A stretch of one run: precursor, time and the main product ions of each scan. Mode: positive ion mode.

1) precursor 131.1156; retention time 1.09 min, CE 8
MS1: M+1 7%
113.106 11
129.100 22
131.116 999

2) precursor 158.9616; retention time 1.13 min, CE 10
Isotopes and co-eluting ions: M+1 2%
158.961 999

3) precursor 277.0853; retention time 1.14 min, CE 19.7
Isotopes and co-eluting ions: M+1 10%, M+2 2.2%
114.103 32
115.031 35
127.975 13
130.048 58
144.059 54
147.069 76
159.049 77
164.936 23
177.098 66
216.161 46
218.137 48
218.153 7
219.023 55
277.084 999

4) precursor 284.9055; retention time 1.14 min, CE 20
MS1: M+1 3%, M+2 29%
101.023 240
104.992 238
110.974 311
117.001 261
125.065 289
143.030 973
149.005 176
149.069 529
150.972 190
151.045 179
157.131 184
158.961 585
165.097 999
166.042 133
168.867 105
178.942 143
186.070 486
188.965 202
195.104 100
196.078 198
201.054 416
213.121 79
219.070 797
226.040 563
240.265 152
247.097 114
249.112 193
283.066 521

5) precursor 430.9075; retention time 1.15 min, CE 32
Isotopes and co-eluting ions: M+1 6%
104.989 476
114.096 324
116.989 355
122.057 164
134.999 644
158.965 512
176.010 205
186.905 754
191.039 999
226.046 267
234.979 450
238.025 168
258.936 262
277.050 517
282.130 56
315.004 161
341.114 74
412.082 459
429.199 616
429.243 105

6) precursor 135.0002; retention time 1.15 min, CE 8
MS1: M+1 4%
107.048 21
119.044 29
135.000 999

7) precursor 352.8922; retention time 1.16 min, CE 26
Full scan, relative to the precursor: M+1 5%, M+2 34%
100.915 185
104.989 367
116.997 333
130.051 211
130.084 269
134.013 262
158.961 999
175.018 518
180.020 186
180.895 94
188.080 259
191.036 440
191.072 679
192.017 282
211.011 364
234.134 84
256.114 65
273.171 294
283.066 639
294.024 99
305.046 500
313.048 175
351.118 496

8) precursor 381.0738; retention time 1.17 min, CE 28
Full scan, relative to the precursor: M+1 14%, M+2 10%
112.897 259
115.035 279
132.987 106
134.016 146
135.001 541
140.067 163
156.930 407
169.987 296
170.973 465
177.057 483
183.028 303
200.972 261
238.066 398
239.111 81
244.942 334
260.054 129
261.079 763
262.089 245
263.066 249
283.066 999
290.000 102
347.089 259

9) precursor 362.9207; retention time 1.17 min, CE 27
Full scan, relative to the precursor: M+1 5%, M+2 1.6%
124.032 85
129.049 292
135.001 498
143.029 948
153.995 200
158.053 265
158.965 294
164.926 162
166.933 99
181.079 70
185.055 143
186.047 85
187.055 52
191.066 151
200.033 45
200.086 135
201.775 52
202.065 309
203.049 367
203.073 71
210.985 110
233.017 181
244.074 999
271.004 191
273.142 223
275.069 373
301.033 228
305.010 341
305.081 112
328.095 214
329.083 145
332.168 405
361.140 870

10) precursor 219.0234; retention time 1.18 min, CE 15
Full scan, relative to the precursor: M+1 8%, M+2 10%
102.090 156
112.085 217
114.968 169
118.990 857
130.047 999
136.937 406
137.061 65
138.062 59
140.027 671
142.053 131
142.082 419
143.001 386
145.095 480
154.081 301
159.046 492
160.012 150
161.049 196
176.859 290
201.138 182
202.102 395

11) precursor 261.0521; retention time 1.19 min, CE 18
100.074 190
112.098 73
128.091 57
130.975 80
131.115 118
143.115 96
157.131 999
158.134 69
174.017 164
203.049 92

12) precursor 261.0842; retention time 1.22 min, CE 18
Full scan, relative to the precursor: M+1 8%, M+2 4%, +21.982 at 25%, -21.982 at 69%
100.074 22
128.097 15
130.974 12
143.113 15
143.989 7
153.098 13
155.114 7
157.131 155
158.133 29
174.016 36
179.115 7
217.120 8
261.085 999

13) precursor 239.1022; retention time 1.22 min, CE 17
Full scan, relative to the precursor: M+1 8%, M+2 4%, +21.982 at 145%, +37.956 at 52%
112.098 50
128.092 17
131.116 237
132.120 13
143.116 21
152.035 58
164.036 11
192.053 10
221.091 12
237.086 13
239.103 999

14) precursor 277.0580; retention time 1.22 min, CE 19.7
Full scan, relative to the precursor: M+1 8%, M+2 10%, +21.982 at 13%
107.047 36
158.920 105
261.083 63
277.059 999

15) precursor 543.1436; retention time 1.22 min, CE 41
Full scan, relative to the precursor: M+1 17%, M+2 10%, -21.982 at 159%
283.066 999
284.069 52

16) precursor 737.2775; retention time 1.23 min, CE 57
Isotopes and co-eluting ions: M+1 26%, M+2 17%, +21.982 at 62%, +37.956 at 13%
261.084 999

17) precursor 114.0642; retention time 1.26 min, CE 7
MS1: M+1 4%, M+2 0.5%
114.064 999

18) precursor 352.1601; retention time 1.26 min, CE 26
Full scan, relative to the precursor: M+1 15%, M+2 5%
114.064 999
131.115 83
239.102 838
240.105 63

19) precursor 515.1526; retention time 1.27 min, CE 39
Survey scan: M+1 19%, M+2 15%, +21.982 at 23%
261.082 53
262.084 81
277.050 999
278.052 143
497.130 65

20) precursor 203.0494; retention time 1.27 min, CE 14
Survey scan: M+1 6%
101.083 106
102.946 329
102.993 207
114.014 258
114.100 212
118.062 476
127.025 239
129.133 193
132.080 69
143.071 132
144.077 274
146.057 999
170.058 387
171.976 142
187.141 223
188.067 146
203.049 401

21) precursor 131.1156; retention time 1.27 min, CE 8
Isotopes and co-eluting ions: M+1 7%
103.057 37
113.113 19
114.062 68
115.050 14
117.063 34
129.100 10
131.115 999

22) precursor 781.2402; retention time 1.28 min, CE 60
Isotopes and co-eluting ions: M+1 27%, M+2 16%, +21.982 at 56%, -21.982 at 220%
114.063 92
261.081 136
277.047 66
283.065 999
537.125 164

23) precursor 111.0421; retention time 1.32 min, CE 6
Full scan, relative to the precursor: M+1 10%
111.042 999
111.080 78

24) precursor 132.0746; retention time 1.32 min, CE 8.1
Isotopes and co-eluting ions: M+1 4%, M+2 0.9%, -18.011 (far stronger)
113.104 35
114.064 68
114.953 14
115.050 15
129.100 43
132.075 999

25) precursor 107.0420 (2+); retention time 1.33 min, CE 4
110.070 999

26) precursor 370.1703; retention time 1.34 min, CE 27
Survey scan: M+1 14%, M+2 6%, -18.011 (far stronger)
112.096 50
114.062 44
131.115 482
132.074 999
221.092 95
239.102 615
240.109 44
243.070 86
261.083 92
277.050 40

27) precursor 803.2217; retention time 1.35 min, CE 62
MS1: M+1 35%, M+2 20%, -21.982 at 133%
180.896 121
261.081 69
277.046 281
283.064 999
284.058 77
300.036 69
368.891 50
407.019 43
459.030 82
462.100 209
473.015 55
568.041 141
578.469 794
578.513 160
578.555 88
578.603 67

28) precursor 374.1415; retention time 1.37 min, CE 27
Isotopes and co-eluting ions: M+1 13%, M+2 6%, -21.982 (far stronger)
114.062 54
123.078 65
129.063 147
130.067 101
132.073 63
136.061 88
136.118 44
138.059 55
139.109 69
157.132 216
174.015 116
176.061 67
178.054 62
182.839 41
188.066 73
196.951 53
213.935 53
214.032 60
227.904 66
241.107 53
242.863 81
261.083 999
262.086 149
262.129 46
269.830 42
277.049 365
315.004 58
339.225 45
341.038 76

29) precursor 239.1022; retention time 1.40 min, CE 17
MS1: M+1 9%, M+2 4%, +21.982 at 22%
108.008 11
112.098 77
113.105 14
123.090 9
128.091 32
131.115 211
143.116 21
152.036 40
157.131 25
162.974 13
192.054 18
221.090 17
237.085 8
239.103 999

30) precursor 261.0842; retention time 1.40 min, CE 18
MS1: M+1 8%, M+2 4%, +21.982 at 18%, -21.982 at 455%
100.070 25
114.976 7
130.977 32
131.114 14
143.115 117
143.181 10
144.098 29
148.076 31
149.056 16
154.042 16
157.074 9
157.131 67
160.992 22
161.054 21
174.020 8
178.086 19
179.113 16
203.078 8
204.063 24
215.108 15
217.059 9
242.098 14
259.070 20
261.084 999

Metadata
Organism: Homo sapiens
Mass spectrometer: Agilent 6550 QTOF
This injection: clinical group: unexplained infertility; method: RPLC positive mode; material: follicular fluid; fertility status: UI; sample source: Follicular fluid
Project: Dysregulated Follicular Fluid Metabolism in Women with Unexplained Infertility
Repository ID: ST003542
